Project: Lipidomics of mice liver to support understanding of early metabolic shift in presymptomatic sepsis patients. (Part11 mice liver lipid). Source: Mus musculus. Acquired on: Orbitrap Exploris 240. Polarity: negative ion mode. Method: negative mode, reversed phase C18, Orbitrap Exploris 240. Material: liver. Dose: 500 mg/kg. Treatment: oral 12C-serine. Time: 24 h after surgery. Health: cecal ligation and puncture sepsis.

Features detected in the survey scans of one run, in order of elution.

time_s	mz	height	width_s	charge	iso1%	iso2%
64	846.235	6.5e4	5	-	-	-
64	299.919	6.5e4	8	-	-	-
64	384.161	6.4e4	9	-	-	-
64	230.956	5.5e4	7	-	-	-
64	607.328	5.2e4	10	-	-	-
64	768.291	5.1e4	5	-	-	-
65	450.263	2.7e5	5	-	-	-
65	698.222	2.5e5	3	-	-	-
65	636.254	1.8e5	3	-	-	-
65	465.247	1.3e5	10	-	-	-
65	760.195	1.2e5	3	-	-	-
65	666.229	1.0e5	3	-	-	-
65	784.993	9.0e4	3	-	-	-
65	614.258	7.8e4	3	-	-	-
65	908.205	6.9e4	4	-	-	-
65	584.238	6.4e4	5	-	-	-
65	706.260	6.4e4	3	-	-	-
65	326.187	5.1e4	6	-	-	-
66	221.155	2.7e5	3	-	-	-
66	271.007	1.8e5	14	-	-	-
66	598.245	1.2e5	3	-	-	-
66	766.211	1.1e5	3	-	-	-
66	211.949	9.8e4	12	-	-	-
66	300.013	5.4e4	3	-	-	-
66	389.176	5.2e4	3	-	-	-
66	391.031	5.0e4	12	-	-	-
67	592.245	2.4e5	3	-	-	-
67	674.224	2.0e5	3	1	38	-
67	612.253	1.1e5	3	-	-	-
67	995.610	9.6e4	3	-	-	-
67	736.194	9.5e4	3	-	-	-
67	574.245	8.8e4	3	-	-	-
67	690.192	7.7e4	3	-	-	-
67	804.181	6.1e4	4	-	-	-
67	534.237	5.6e4	3	-	-	-
68	528.273	9.3e4	3	-	-	-
68	742.210	6.0e4	3	-	-	-
68	246.852	5.7e4	5	-	-	-
68	248.849	5.4e4	28	-	-	-
70	720.304	9.3e4	3	-	-	-
